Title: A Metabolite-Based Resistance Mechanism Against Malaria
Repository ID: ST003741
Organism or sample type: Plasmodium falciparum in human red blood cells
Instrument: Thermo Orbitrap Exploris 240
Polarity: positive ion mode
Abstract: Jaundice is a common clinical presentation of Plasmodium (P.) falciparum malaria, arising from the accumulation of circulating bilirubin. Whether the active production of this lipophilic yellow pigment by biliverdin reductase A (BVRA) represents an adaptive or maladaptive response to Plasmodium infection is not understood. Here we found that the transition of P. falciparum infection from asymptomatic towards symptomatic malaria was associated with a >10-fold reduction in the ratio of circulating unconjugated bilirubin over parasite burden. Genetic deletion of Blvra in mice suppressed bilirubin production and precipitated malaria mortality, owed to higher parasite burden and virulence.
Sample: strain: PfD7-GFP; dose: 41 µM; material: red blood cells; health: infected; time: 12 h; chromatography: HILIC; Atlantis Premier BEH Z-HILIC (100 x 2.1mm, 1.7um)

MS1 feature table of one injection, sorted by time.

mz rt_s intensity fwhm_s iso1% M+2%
847.2208 953 2.6e5 14 - -
93.4945 953 2.4e5 68 - -
857.1676 953 2.3e5 54 - -
888.7623 953 2.0e5 11 - -
760.0471 953 1.8e5 10 - -
836.6086 953 1.7e5 12 - -
843.2205 953 1.7e5 19 - -
98.9679 953 1.6e5 58 - -
765.3037 953 1.5e5 12 - -
846.9404 954 5.9e5 7 - -
759.5018 954 5.7e5 18 - -
797.6328 954 5.0e5 9 - -
838.9422 954 4.9e5 24 - -
889.9991 954 4.0e5 17 - -
800.0500 954 3.8e5 12 - -
796.5271 954 3.7e5 13 - -
891.6456 954 3.6e5 16 - -
857.3680 954 3.5e5 49 - -
847.0521 954 3.5e5 54 - -
885.5229 954 3.1e5 20 45 -
850.5590 954 3.1e5 7 - -
93.4760 954 3.1e5 59 - -
93.4821 954 3.0e5 74 - -
885.5783 954 3.0e5 12 77 -
837.3851 954 2.8e5 13 - -
886.3495 954 2.5e5 15 - -
892.5274 954 2.1e5 9 - -
894.5263 954 2.1e5 30 - -
755.1486 954 2.1e5 12 - -
886.4683 954 2.0e5 14 - -
845.8849 954 1.5e5 5 - -
93.5068 954 1.1e5 18 - -
759.3011 955 5.8e5 37 - -
796.1574 955 5.6e5 13 - -
837.9968 955 4.3e5 13 - -
840.7771 955 4.2e5 4 - -
850.2800 955 4.0e5 9 - -
894.1127 955 4.0e5 25 - -
837.9411 955 3.9e5 8 68 -
891.7050 955 3.7e5 30 - -
794.0502 955 3.7e5 22 - -
838.7761 955 3.7e5 36 57 -
858.2259 955 3.7e5 17 - -
888.0557 955 3.7e5 17 - -
723.2395 955 3.5e5 13 - -
892.9378 955 3.4e5 16 - -
794.6828 955 3.0e5 35 - -
858.3930 955 2.8e5 29 - -
93.4883 955 2.7e5 77 - -
839.1090 955 2.6e5 35 - -
837.2746 955 2.2e5 25 - -
889.4682 955 2.1e5 10 - -
88.5738 955 2.0e5 66 - -
795.3142 955 1.8e5 6 - -
758.5001 955 1.7e5 12 - -
793.7337 955 1.7e5 7 - -
793.4173 955 1.5e5 6 - -
93.4574 955 1.3e5 28 - -
796.3156 955 5.6e5 8 - -
779.6997 955 3.7e5 17 - -
887.4082 955 3.5e5 9 - -
844.7183 955 3.3e5 13 - -
838.2183 955 3.1e5 17 - -
813.2683 955 3.1e5 3 - -
844.8298 955 3.0e5 21 - -
889.5868 955 3.0e5 32 - -
858.1147 955 2.8e5 17 - -
850.1695 955 2.8e5 10 102 -
894.1713 955 2.6e5 15 - -
890.2334 955 2.6e5 11 - -
723.1916 955 2.5e5 15 - -
795.5251 955 2.1e5 6 - -
800.6293 955 2.1e5 5 - -
844.4960 956 6.0e5 15 - -
840.2205 956 5.2e5 9 84 -
799.0523 956 5.2e5 6 - -
843.4424 956 4.3e5 15 - -
843.3868 956 4.1e5 19 - -
896.7608 956 4.0e5 17 - -
891.2955 956 3.8e5 10 - -
796.4209 956 3.7e5 11 - -
759.6518 956 3.6e5 7 - -
797.7360 956 3.0e5 7 - -
805.4760 956 2.9e5 15 - -
794.5775 956 2.8e5 19 - -
759.7012 956 2.7e5 18 - -
837.3316 956 2.7e5 10 - -
839.4978 956 2.7e5 41 - -
779.3348 956 2.3e5 11 - -
846.7744 957 4.6e5 12 - -
796.4740 957 3.5e5 49 - -
838.6652 957 3.5e5 25 - -
798.5789 957 2.8e5 22 - -
892.4692 957 2.5e5 11 - -
858.1710 957 2.1e5 9 - -
838.2755 958 3.6e5 21 - -
893.7594 958 2.9e5 18 - -
723.3832 958 2.8e5 19 - -
887.1138 958 2.4e5 14 - -
845.3293 958 1.9e5 7 - -
849.3867 958 1.7e5 11 - -
893.9348 959 4.1e5 8 - -
688.5931 959 2.8e5 3 - -
794.5245 959 1.6e5 25 - -
758.1996 959 1.5e5 6 - -
889.2923 959 1.3e5 6 - -
844.4401 960 4.9e5 44 - -
892.3511 960 2.7e5 11 - -
794.6286 960 2.3e5 5 - -
805.4223 960 1.8e5 6 - -
889.8217 961 5.8e5 7 - -
796.1048 961 4.4e5 18 - -
796.0520 961 4.3e5 8 - -
794.1559 961 3.4e5 18 - -
888.2323 961 3.4e5 6 - -
887.1743 961 2.1e5 6 - -
836.3325 961 1.5e5 6 - -
756.2494 961 1.1e5 6 - -
779.6086 962 3.4e5 27 - -
893.8773 962 3.4e5 11 - -
723.3352 962 3.0e5 12 - -
892.7032 962 2.5e5 12 - -
887.2910 962 2.3e5 7 - -
890.1737 962 2.3e5 18 - -
894.3480 962 2.3e5 6 66 -
888.9392 962 2.1e5 18 - -
88.5855 962 1.3e5 41 - -
792.3663 962 1.3e5 6 - -
894.2901 963 2.6e5 5 - -
858.1704 963 2.4e5 18 - -
759.1493 963 2.1e5 15 - -
758.1498 963 1.8e5 6 - -
793.2637 963 1.6e5 5 - -
721.5254 963 1.6e5 8 - -
795.7898 963 1.2e5 6 - -
893.9946 964 3.6e5 11 - -
889.4682 964 2.3e5 28 - -
888.8215 964 2.2e5 5 - -
843.0556 964 1.9e5 19 - -
794.2599 964 1.9e5 4 - -
837.4377 964 1.7e5 7 - -
723.4786 964 1.3e5 8 - -
799.8403 965 3.8e5 8 - -
754.3993 965 2.3e5 5 - -
762.3490 965 1.5e5 7 - -
796.3682 966 4.6e5 18 - -
797.9478 966 4.3e5 13 - -
858.2823 966 4.3e5 6 - -
794.1018 966 4.1e5 10 - -
843.3304 966 3.7e5 19 - -
838.1082 966 3.7e5 15 - -
802.4716 966 3.0e5 11 - -
794.2086 966 2.9e5 31 - -
762.2469 966 2.5e5 13 - -
795.9473 966 2.4e5 18 - -
802.5764 966 2.3e5 7 - -
88.5621 966 2.3e5 66 - -
837.5537 966 1.9e5 15 - -
796.5791 966 1.9e5 10 - -
760.2973 966 1.9e5 6 - -
798.6846 966 1.8e5 7 - -
88.5796 966 1.7e5 52 - -
889.3498 966 1.6e5 6 - -
759.8982 966 1.6e5 15 - -
845.8850 966 1.4e5 8 - -
88.5504 966 1.3e5 74 - -
759.0000 966 1.1e5 6 - -
888.1746 966 5.8e5 4 - -
889.9398 966 5.1e5 19 - -
890.0581 966 4.6e5 21 - -
846.7180 966 4.1e5 8 - -
839.0534 966 3.7e5 10 - -
721.0964 966 3.5e5 23 108 -
805.5293 966 3.0e5 22 - -
888.4094 966 2.6e5 14 - -
757.7014 966 2.4e5 29 - -
886.5285 966 2.4e5 4 - -
760.1486 966 2.3e5 10 - -
802.3136 966 2.2e5 31 - -
802.5239 966 2.1e5 7 - -
836.9995 966 2.1e5 12 - -
885.4643 966 2.0e5 15 - -
836.8864 966 1.9e5 15 - -
759.9472 966 1.7e5 6 - -
779.8813 966 1.6e5 6 - -
812.9524 966 1.6e5 7 - -
805.4741 966 1.5e5 5 - -
850.1133 967 4.1e5 5 - -
888.1152 967 3.9e5 6 - -
892.9977 967 3.2e5 51 - -
802.3658 967 2.7e5 37 - -
838.3314 967 2.2e5 6 - -
850.0564 967 1.5e5 9 - -
847.2179 967 1.5e5 7 - -
850.6148 967 1.5e5 8 - -
848.5541 967 1.3e5 11 - -
199.1801 967 1.3e5 47 - -
894.5841 967 1.2e5 7 - -
799.1049 968 5.7e5 12 77 -
759.2511 968 5.0e5 18 41 -
756.4994 968 4.0e5 18 - -
839.6659 968 2.9e5 17 - -
721.0483 968 2.7e5 14 - -
886.2900 968 2.3e5 4 - -
802.1003 968 1.8e5 9 - -
793.7870 968 1.6e5 11 - -
794.7882 969 4.2e5 20 - -
844.7747 969 3.1e5 30 - -
805.5821 969 3.0e5 35 - -
756.5999 969 2.7e5 11 - -
887.5252 969 2.7e5 9 - -
805.4218 969 2.5e5 8 - -
779.4262 969 2.5e5 40 - -
756.7007 969 2.4e5 11 - -
794.9995 969 2.2e5 18 - -
888.7633 969 2.2e5 14 - -
888.9985 969 2.0e5 10 - -
838.1637 970 4.1e5 16 - -
838.5536 970 3.8e5 6 - -
797.7893 970 3.8e5 29 - -
888.4679 970 2.7e5 21 - -
844.8841 970 2.4e5 17 - -
798.5790 970 2.2e5 21 - -
847.9959 970 1.9e5 7 - -
849.9973 970 1.9e5 15 240 -
885.4085 970 1.9e5 36 - -
688.4561 970 1.8e5 6 - -
837.4976 970 1.4e5 15 - -
846.1637 970 1.3e5 9 - -
805.6352 971 3.8e5 11 - -
887.2914 971 3.6e5 7 - -
837.3856 971 3.1e5 12 - -
802.4175 971 2.8e5 14 - -
894.3476 971 2.6e5 16 - -
88.5679 971 2.3e5 72 - -
846.5511 971 2.2e5 42 - -
887.3491 971 2.1e5 25 - -
755.8003 971 2.0e5 8 - -
839.8872 971 1.8e5 6 - -
755.1994 971 1.6e5 9 - -
843.4427 972 5.8e5 16 113 -
838.8313 972 5.5e5 21 50 -
802.2603 972 3.5e5 42 - -
793.9976 972 3.3e5 31 - -
754.9496 972 3.0e5 6 - -
723.4311 972 2.7e5 27 - -
837.1093 972 2.7e5 7 - -
892.8213 972 2.5e5 16 - -
758.0014 972 1.7e5 6 - -
93.4574 972 1.2e5 8 - -
796.2103 973 5.4e5 29 - -
889.8813 973 4.7e5 33 - -
796.7371 973 4.7e5 10 - -
844.5519 973 4.3e5 8 - -
887.2318 973 4.0e5 12 - -
799.8910 973 3.6e5 9 - -
799.9441 973 3.6e5 9 - -
837.2743 973 3.6e5 14 - -
843.2197 973 2.3e5 24 - -
793.2104 973 1.3e5 13 - -
848.2196 973 1.2e5 6 - -
305.3027 973 1.1e5 24 - -
846.8295 974 5.1e5 5 - -
797.5799 974 3.8e5 41 - -
759.2013 974 3.5e5 9 - -
887.8790 974 3.5e5 28 - -
794.6307 974 3.1e5 9 63 -
840.1103 974 2.4e5 5 - -
837.8306 974 2.4e5 18 - -
892.4686 974 2.3e5 10 - -
756.6504 974 1.8e5 11 - -
892.4103 974 1.7e5 4 - -
836.0509 974 1.5e5 11 - -
841.8341 975 5.4e5 8 - -
838.6643 975 3.2e5 38 - -
796.5785 975 2.5e5 8 - -
888.3513 975 2.5e5 12 - -
762.3980 975 2.3e5 20 - -
723.2873 975 2.3e5 29 - -
858.4482 975 2.0e5 41 - -
858.5043 975 1.6e5 16 - -
858.5602 975 1.6e5 6 - -
795.5745 975 1.5e5 7 - -
795.2079 975 1.3e5 6 - -
838.0524 976 4.1e5 22 - -
894.2306 976 3.7e5 13 - -
887.1160 976 1.5e5 9 - -
888.8220 977 2.2e5 10 - -
886.3476 977 1.3e5 11 - -
714.6418 977 1.2e5 9 - -
756.4000 978 2.5e5 13 - -
893.5865 978 2.4e5 20 - -
772.5552 978 2.4e5 8 - -
802.4712 978 2.2e5 6 - -
889.5277 978 2.2e5 10 - -
801.0494 978 2.1e5 10 - -
759.7013 978 2.1e5 14 - -
805.7931 978 2.1e5 14 - -
803.5750 978 1.9e5 16 - -
839.3870 978 1.9e5 14 147 -
759.9974 978 1.8e5 9 - -
759.7510 978 1.6e5 9 - -
845.9410 978 1.5e5 6 73 -
890.3526 978 3.6e5 17 - -
793.9451 978 2.6e5 52 - -
798.8931 978 2.3e5 9 - -
837.3310 978 2.3e5 9 - -
793.2618 978 1.9e5 20 - -
885.4652 978 1.5e5 6 - -
756.3510 978 1.4e5 12 - -
723.1445 979 2.5e5 5 - -
896.2912 979 2.4e5 18 - -
896.7016 979 2.1e5 11 - -
800.3128 979 2.1e5 14 - -
850.5582 979 2.1e5 5 - -
688.5927 979 2.0e5 9 - -
804.4196 979 1.7e5 6 - -
886.4079 979 1.5e5 9 - -
100.1118 979 1.0e5 7 - -
799.5288 980 3.0e5 6 - -
844.6621 980 2.9e5 8 - -
847.1082 980 2.4e5 15 59 -
802.1544 980 2.3e5 12 - -
888.9393 980 2.2e5 15 - -
795.3670 980 2.0e5 9 - -
887.1733 980 1.9e5 9 - -
760.0976 980 1.9e5 19 - -
844.9416 980 1.9e5 25 - -
759.7989 980 1.9e5 14 - -
805.0983 980 1.8e5 7 - -
760.1481 980 1.5e5 12 - -
714.8088 980 1.4e5 17 - -
759.5518 981 5.0e5 20 - -
840.1647 981 3.9e5 15 - -
839.1082 981 3.8e5 13 - -
845.8281 981 2.7e5 18 - -
845.8851 981 2.3e5 16 - -
755.1494 981 2.2e5 9 - -
798.7372 981 2.1e5 7 - -
795.5263 981 1.8e5 29 - -
795.4729 981 1.6e5 8 - -
843.0524 981 1.4e5 6 - -
813.4270 981 1.3e5 7 - -
98.9810 981 1.2e5 5 - -
146.1649 981 9.7e4 14 - -
844.2729 982 4.8e5 4 - -
721.4303 982 4.8e5 6 - -
896.5842 982 3.7e5 13 - -
893.7592 982 2.9e5 33 - -
812.9494 982 2.3e5 9 - -
838.3873 982 2.1e5 18 - -
893.7020 982 1.9e5 7 - -
79.0210 982 1.2e5 31 - -
893.1158 983 4.2e5 10 - -
839.5528 983 3.7e5 7 - -
846.9962 983 3.4e5 29 - -
779.5178 983 3.4e5 31 - -
894.1710 983 3.1e5 29 - -
889.5237 983 2.7e5 6 - -
756.5502 983 2.7e5 14 - -
800.4186 983 2.6e5 8 - -
889.0570 983 2.4e5 25 - -
805.8980 983 2.1e5 7 - -
839.9434 983 1.7e5 15 - -
794.4724 983 1.4e5 8 - -
800.1036 984 2.6e5 13 - -
847.1625 984 1.8e5 14 - -
794.0513 985 3.6e5 15 - -
796.5265 985 3.3e5 11 - -
850.1692 985 2.7e5 29 - -
800.5242 985 1.7e5 10 - -
847.2753 985 1.6e5 5 - -
757.8009 985 1.4e5 8 - -
93.5068 985 9.0e4 8 - -
794.6837 986 3.8e5 18 - -
798.9463 986 2.3e5 51 - -
756.6524 986 1.6e5 7 - -
839.8870 986 1.5e5 8 - -
759.9480 986 1.5e5 9 - -
799.1580 987 4.6e5 22 - -
842.1105 987 4.4e5 51 - -
757.0008 987 4.3e5 23 - -
797.6842 987 2.1e5 12 - -
858.3930 987 1.8e5 14 - -
892.5285 987 1.8e5 5 - -
802.1017 987 1.4e5 15 - -
801.6257 987 1.1e5 9 - -
793.3116 988 2.6e5 5 - -
805.4762 988 2.2e5 17 - -
795.6303 988 2.1e5 10 - -
889.1164 988 2.0e5 6 - -
754.9495 988 1.8e5 10 - -
846.2708 988 1.6e5 5 - -
837.8304 988 1.6e5 8 - -
795.8927 988 1.3e5 7 - -
721.1443 989 5.6e5 8 - -
843.2748 989 2.8e5 70 - -
762.2973 989 2.7e5 18 - -
800.2606 989 2.6e5 18 - -
813.1102 989 2.5e5 21 - -
